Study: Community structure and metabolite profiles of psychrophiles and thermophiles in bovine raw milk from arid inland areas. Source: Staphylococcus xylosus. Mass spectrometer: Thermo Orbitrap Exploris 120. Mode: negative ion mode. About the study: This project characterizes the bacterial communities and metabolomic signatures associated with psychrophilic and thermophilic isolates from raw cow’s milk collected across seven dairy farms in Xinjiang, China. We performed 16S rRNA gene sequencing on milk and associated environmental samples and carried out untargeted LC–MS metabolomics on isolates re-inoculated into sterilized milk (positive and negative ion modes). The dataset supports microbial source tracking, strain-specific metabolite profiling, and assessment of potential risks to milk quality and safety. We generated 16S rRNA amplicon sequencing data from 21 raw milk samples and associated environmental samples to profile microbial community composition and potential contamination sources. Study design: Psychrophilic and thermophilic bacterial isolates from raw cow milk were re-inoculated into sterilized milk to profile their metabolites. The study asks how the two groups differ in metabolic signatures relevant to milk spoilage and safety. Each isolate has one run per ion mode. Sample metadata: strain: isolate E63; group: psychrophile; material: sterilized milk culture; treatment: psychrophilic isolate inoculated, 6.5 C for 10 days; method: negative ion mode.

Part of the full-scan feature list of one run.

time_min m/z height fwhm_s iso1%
5.79 447.117 2.4e4 2 -
5.79 816.574 2.0e4 3 -
5.79 395.390 1.9e4 2 -
5.80 785.476 1.7e5 2 48
5.80 855.425 9.1e4 3 41
5.80 816.507 3.2e4 1 -
5.80 433.192 2.7e4 3 -
5.80 631.170 2.4e4 7 -
5.80 334.051 2.3e4 2 -
5.80 329.109 1.9e4 2 -
5.80 403.307 1.8e4 2 -
5.80 548.299 3.7e4 3 -
5.80 729.422 3.7e4 3 -
5.80 134.048 3.2e4 48 -
5.80 299.223 1.8e4 2 -
5.81 719.392 8.3e4 3 39
5.81 342.310 5.6e4 10 -
5.81 629.370 4.3e4 4 53
5.81 489.063 4.0e4 3 -
5.81 617.360 3.9e4 3 -
5.81 258.052 2.8e4 2 -
5.81 161.936 2.7e4 5 -
5.81 779.566 2.6e4 6 -
5.81 171.139 2.3e4 4 -
5.81 843.392 2.2e4 2 -
5.81 889.497 1.1e5 4 52
5.81 249.056 8.1e4 3 -
5.81 627.389 6.0e4 3 51
5.81 328.083 5.2e4 2 -
5.81 158.979 3.3e4 7 -
5.81 629.305 2.8e4 2 -
5.81 127.898 2.6e4 1 -
5.81 329.090 2.1e4 2 -
5.81 542.081 2.0e4 5 -
5.82 512.100 3.2e4 8 -
5.82 113.025 3.0e4 21 -
5.82 131.035 2.2e4 2 -
5.82 456.029 8.4e4 33 -
5.82 465.057 5.1e4 37 -
5.82 539.128 3.8e4 3 -
5.82 298.248 1.7e4 2 -
5.83 313.239 8.1e4 3 -
5.83 146.994 3.0e4 8 -
5.83 737.131 2.7e4 2 -
5.83 776.556 2.5e4 3 -
5.83 166.051 2.1e4 2 -
5.83 509.290 1.2e5 2 25
5.83 341.270 4.7e4 4 -
5.83 891.177 3.1e4 5 -
5.83 726.546 2.8e4 3 -
5.83 271.120 2.6e4 5 -
5.83 619.276 1.9e4 2 -
5.84 653.303 7.3e4 2 -
5.84 905.341 3.5e4 2 74
5.84 656.192 2.8e4 2 -
5.84 272.232 2.6e4 2 -
5.84 657.012 1.9e4 3 -
5.84 965.400 1.8e5 2 62
5.84 947.389 1.7e5 2 61
5.84 547.284 1.1e5 2 -
5.84 253.087 6.2e4 3 -
5.84 817.560 4.4e4 2 -
5.84 801.575 3.4e4 5 -
5.84 543.242 3.4e4 2 -
5.84 411.385 3.3e4 18 -
5.84 369.175 2.4e4 3 -
5.84 426.200 2.0e4 2 -
5.84 116.922 1.8e4 4 -
5.85 525.117 1.0e5 42 43
5.85 449.174 1.0e5 2 18
5.85 489.131 8.2e4 2 -
5.85 211.134 6.3e4 3 -
5.85 317.213 5.9e4 4 -
5.85 247.134 3.9e4 2 -
5.85 655.307 3.6e4 2 -
5.85 301.239 3.1e4 3 -
5.85 762.442 3.0e4 2 -
5.85 137.987 2.7e4 1 -
5.85 466.058 2.5e4 3 -
5.85 408.219 2.5e4 6 -
5.85 518.084 1.4e5 29 -
5.85 447.334 5.7e4 2 -
5.85 541.077 4.3e4 23 -
5.85 835.348 4.1e4 3 -
5.85 845.376 3.8e4 2 -
5.85 513.123 3.6e4 2 -
5.85 654.164 3.4e4 5 -
5.85 399.276 2.9e4 4 -
5.85 562.309 2.9e4 6 -
5.85 669.452 2.5e4 9 -
5.85 138.971 2.3e4 3 -
5.85 683.423 2.2e4 2 -
5.86 123.902 1.2e5 55 -
5.86 735.423 5.4e4 2 -
5.86 389.291 5.3e4 6 -
5.86 602.072 4.4e4 14 -
5.86 817.383 3.8e4 2 -
5.86 821.569 2.9e4 5 -
5.86 903.593 2.5e4 4 -
5.86 713.130 2.4e4 5 -
5.86 699.447 2.3e4 2 -
5.86 837.190 2.3e4 4 -
5.86 707.150 2.2e4 3 -
5.86 638.288 2.1e4 4 -
5.86 857.620 2.0e4 3 -
5.86 510.173 2.0e4 2 -
5.86 585.082 5.1e4 31 -
5.86 299.027 4.3e4 3 -
5.86 497.290 4.2e4 4 -
5.86 327.255 4.2e4 16 -
5.86 458.026 3.9e4 27 -
5.86 592.329 3.6e4 3 -
5.86 397.369 3.3e4 9 -
5.86 273.892 2.7e4 12 -
5.86 743.439 2.6e4 1 -
5.86 473.039 2.4e4 2 -
5.86 349.009 1.9e4 2 -
5.87 453.199 1.8e5 2 24
5.87 309.208 5.7e4 6 -
5.87 375.079 3.7e4 2 -
5.87 673.396 3.3e4 5 -
5.87 619.349 3.1e4 1 -
5.87 423.422 2.3e4 4 -
5.87 528.184 2.2e4 2 -
5.87 348.276 2.0e4 4 -
5.87 629.094 7.1e4 3 -
5.87 711.053 6.6e4 2 -
5.87 733.408 5.1e4 2 -
5.87 603.073 2.4e4 3 -
5.87 756.595 2.3e4 3 -
5.87 686.478 2.0e4 2 -
5.88 656.113 1.2e5 3 25
5.88 171.103 4.8e4 6 -
5.88 257.213 3.8e4 10 -
5.88 283.229 3.4e4 14 -
5.88 581.435 3.1e4 6 -
5.88 820.566 3.0e4 4 -
5.88 288.045 2.9e4 3 -
5.88 875.674 2.2e4 3 -
5.88 315.894 2.1e4 6 -
5.88 739.048 8.9e4 2 29
5.88 527.258 8.0e4 11 45
5.88 554.339 3.7e4 4 -
5.88 561.025 3.2e4 14 -
5.88 299.099 2.8e4 7 -
5.88 544.281 2.4e4 3 -
5.89 573.333 1.6e5 2 29
5.89 223.077 6.9e4 6 -
5.89 345.032 4.9e4 2 -
5.89 242.083 3.3e4 3 -
5.89 179.108 3.2e4 2 -
5.89 117.020 2.7e4 3 -
5.89 692.136 2.7e4 3 -
5.89 753.539 2.6e4 5 -
5.89 250.124 2.4e4 1 -
5.89 142.051 2.3e4 3 -
5.89 323.224 5.3e4 2 -
5.89 435.253 5.0e4 8 -
5.89 260.990 4.5e4 2 -
5.89 245.061 4.1e4 5 -
5.89 241.051 3.6e4 5 -
5.89 533.228 2.9e4 7 -
5.89 129.020 2.6e4 5 -
5.90 419.212 7.5e4 2 -
5.90 312.255 3.1e4 4 -
5.90 325.239 2.9e4 6 -
5.90 582.034 2.7e4 2 -
5.90 565.316 2.3e4 2 -
5.90 617.359 9.1e4 2 34
5.90 407.188 5.0e4 5 -
5.90 130.999 3.7e4 30 -
5.90 510.103 2.8e4 3 -
5.90 397.159 2.5e4 3 -
5.90 131.035 2.4e4 4 -
5.90 669.085 2.2e4 3 -
5.91 194.083 1.8e5 3 -
5.91 741.340 1.4e5 3 57
5.91 576.113 4.2e4 4 -
5.91 819.317 4.1e4 3 -
5.91 522.067 3.7e4 30 -
5.91 154.948 3.4e4 25 -
5.91 683.425 2.8e4 2 -
5.91 447.116 2.4e4 2 -
5.91 592.100 9.9e4 3 27
5.91 439.125 9.6e4 2 28
5.91 581.034 7.0e4 43 -
5.91 565.081 5.3e4 3 -
5.91 647.040 3.1e4 4 -
5.91 811.339 2.3e4 3 -
5.91 211.099 2.2e4 4 -
5.91 506.122 2.1e4 2 -
5.91 144.046 1.8e4 4 -
5.91 661.385 4.8e4 2 -
5.91 955.190 3.0e4 5 -
5.91 801.307 2.9e4 1 -
5.91 583.300 2.8e4 10 -
5.91 875.673 2.6e4 3 -
5.91 426.201 2.3e4 3 -
5.92 425.054 8.7e4 3 36
5.92 544.103 6.9e4 13 -
5.92 641.092 3.7e4 34 -
5.92 441.193 2.5e4 4 -
5.92 403.307 2.4e4 4 -
5.92 395.390 2.1e4 7 -
5.93 389.077 5.7e4 3 -
5.93 257.070 2.4e4 2 -
5.93 471.349 1.9e5 2 47
5.93 452.073 7.7e4 2 -
5.93 433.318 6.4e4 4 -
5.93 173.829 5.6e4 43 -
5.93 917.529 4.5e4 4 56
5.93 820.566 3.7e4 4 -
5.93 365.237 3.7e4 2 -
5.93 729.546 2.5e4 3 -
5.93 679.564 2.4e4 2 -
5.94 323.022 1.0e5 63 -
5.94 653.303 8.4e4 2 40
5.94 309.077 4.1e4 2 -
5.94 741.545 3.3e4 6 -
5.94 466.029 3.0e4 2 -
5.94 380.274 2.9e4 6 -
5.94 697.483 2.8e4 4 -
5.94 146.922 2.5e4 3 -
5.94 690.584 2.3e4 3 -
5.94 570.135 5.3e4 2 -
5.94 955.578 3.6e4 2 -
5.94 705.412 3.0e4 2 -
5.94 700.497 2.4e4 6 -
5.94 222.093 2.4e4 2 -
5.95 171.832 1.6e5 57 -
5.95 553.144 1.6e5 7 -
5.95 132.868 1.5e5 66 -
5.95 386.165 1.4e5 3 32
5.95 382.936 1.0e5 2 -
5.95 720.125 8.3e4 2 -
5.95 803.061 7.9e4 3 -
5.95 599.322 7.1e4 3 -
5.95 322.216 5.4e4 2 -
5.95 801.576 3.4e4 5 -
5.95 473.244 2.9e4 11 -
5.95 638.290 2.6e4 3 -
5.95 404.130 2.3e4 3 -
5.95 434.935 5.1e4 3 -
5.95 309.157 4.5e4 1 -
5.95 716.159 3.1e4 5 -
5.95 527.092 3.1e4 4 -
5.95 605.044 2.9e4 2 -
5.95 501.323 2.6e4 1 -
5.95 790.599 1.9e4 5 -
5.95 588.328 1.9e4 4 -
5.95 291.198 5.6e4 3 -
5.95 775.065 4.4e4 2 -
5.95 693.106 4.3e4 2 -
5.95 545.079 3.8e4 8 -
5.95 341.180 3.5e4 3 -
5.95 414.287 3.1e4 3 -
5.95 632.172 3.0e4 7 -
5.95 397.369 2.9e4 10 -
5.95 856.662 2.9e4 8 -
5.95 114.056 2.9e4 13 -
5.95 512.100 2.8e4 2 -
5.95 155.994 2.6e4 8 -
5.95 112.052 2.4e4 6 -
5.96 817.323 6.9e4 2 65
5.96 497.100 2.8e4 4 -
5.96 359.084 2.7e4 2 -
5.96 367.230 2.0e4 2 -
5.96 182.989 3.3e4 21 -
5.96 581.436 3.1e4 3 -
5.96 648.471 2.9e4 3 -
5.96 789.550 2.9e4 5 -
5.96 259.077 2.6e4 6 -
5.96 136.899 1.9e4 3 -
5.97 799.312 8.9e4 2 60
5.97 533.316 2.8e4 9 -
5.97 721.616 2.5e4 7 -
5.97 132.924 4.6e4 29 -
5.97 232.925 4.1e4 23 -
5.97 551.129 3.9e4 3 -
5.97 214.860 3.1e4 6 -
5.97 756.594 2.9e4 2 -
5.98 527.242 1.9e5 2 30
5.98 462.099 7.8e4 35 -
5.98 554.263 4.1e4 2 -
5.98 273.973 3.3e4 8 -
5.98 643.386 3.3e4 3 -
5.98 523.331 2.9e4 3 -
5.98 278.221 2.8e4 25 -
5.98 669.087 2.4e4 2 -
5.98 127.052 2.2e4 3 -
5.98 348.276 2.0e4 2 -
5.98 733.408 6.5e4 3 -
5.98 711.053 3.2e4 2 -
5.98 529.317 3.1e4 4 -
5.98 449.175 3.0e4 7 -
5.98 239.067 3.0e4 8 -
5.98 929.548 2.3e4 1 -
5.99 656.113 8.3e4 3 -
5.99 743.437 8.1e4 3 42
5.99 202.044 4.5e4 34 -
5.99 699.500 3.2e4 5 -
5.99 477.344 5.5e4 5 -
5.99 341.270 3.6e4 3 -
6.00 629.093 4.0e4 3 -
6.00 231.140 3.9e4 3 -
6.00 325.185 3.8e4 2 -
6.00 739.048 3.3e4 4 -
6.00 137.987 2.8e4 9 -
6.00 196.985 2.5e4 6 -
6.00 211.099 2.5e4 3 -
6.00 391.084 1.0e5 2 23
6.00 855.598 3.8e4 5 -
6.00 319.229 3.4e4 3 -
6.00 721.615 3.2e4 5 -
6.00 922.691 2.3e4 2 -
6.00 588.329 2.2e4 2 -
6.01 767.150 1.8e5 2 19
6.01 784.138 6.9e4 3 -
6.01 579.332 4.7e4 4 -
6.01 749.436 4.2e4 2 -
6.01 757.118 4.2e4 3 -
6.01 849.364 4.0e4 3 74
6.01 348.012 3.9e4 22 -
6.01 573.344 3.2e4 2 -
6.01 155.994 2.8e4 5 -
6.01 115.921 1.2e5 59 -
6.01 867.073 7.4e4 2 -
6.01 425.054 4.8e4 2 -
6.01 452.073 4.7e4 2 -
6.01 713.462 4.4e4 2 -
6.01 635.153 3.6e4 23 -
6.01 690.584 3.5e4 3 -
6.01 679.467 3.5e4 2 -
6.01 831.398 3.4e4 2 -
6.01 182.989 3.3e4 4 -
6.01 401.172 3.2e4 1 -
6.01 563.067 3.2e4 2 -
6.01 122.000 3.0e4 4 -
6.01 667.101 2.8e4 4 -
6.02 453.114 1.1e5 5 -
6.02 360.193 6.2e4 3 -
6.02 776.458 4.8e4 1 -
6.02 389.077 4.1e4 2 -
6.02 747.425 4.0e4 3 -
6.02 554.147 3.7e4 3 -
6.02 744.555 3.6e4 4 -
6.02 377.305 3.4e4 2 -
6.02 623.259 2.8e4 10 -
6.02 113.025 2.6e4 4 -
6.02 757.453 6.4e4 2 -
6.02 213.096 3.5e4 2 -
6.02 503.056 2.9e4 4 -
6.02 820.566 2.9e4 5 -
6.02 377.086 2.9e4 9 -
6.02 527.259 2.8e4 2 -
6.02 417.214 2.6e4 1 -
6.02 648.470 2.6e4 2 -
6.02 382.988 2.3e4 2 -
6.03 396.222 7.8e4 3 -
6.03 100.961 4.6e4 28 -
6.03 393.268 6.3e4 33 -
6.03 729.546 3.6e4 3 -
6.03 381.338 3.6e4 10 -
6.03 544.282 3.1e4 5 -
6.03 673.396 2.9e4 6 -
6.03 682.485 2.8e4 3 -
6.03 663.570 2.7e4 7 -
6.04 615.143 9.7e4 4 -
6.04 603.141 5.6e4 5 -
6.04 905.542 3.3e4 14 -
6.04 510.103 3.2e4 7 -
6.04 331.135 7.5e4 3 -
6.04 619.276 4.2e4 8 -
6.04 208.098 3.4e4 2 -
6.04 217.066 3.1e4 2 -
6.04 815.565 3.1e4 12 -
6.04 741.545 3.0e4 3 -
6.05 293.162 1.9e5 3 12
6.05 329.138 1.7e5 2 -
6.05 140.983 4.5e4 14 -
6.05 528.183 4.3e4 10 -
6.05 850.602 3.2e4 5 -
6.05 280.237 2.6e4 4 -
6.05 745.507 2.3e4 2 -
6.05 554.339 5.7e4 18 -
6.05 346.260 3.9e4 3 -
6.05 401.148 2.5e4 3 -
6.06 671.425 8.2e4 4 -
6.06 821.131 4.0e4 1 -
6.06 775.065 3.8e4 2 -
6.06 208.935 3.3e4 1 -
6.06 792.615 3.2e4 4 -
6.06 573.209 1.6e5 2 47
6.06 935.390 1.3e5 2 76
6.06 297.048 1.2e5 3 21
6.06 720.125 8.3e4 4 -
6.06 848.151 5.4e4 3 -
6.06 521.370 5.2e4 5 -
6.06 827.566 4.4e4 13 -
6.06 953.400 3.7e4 2 -
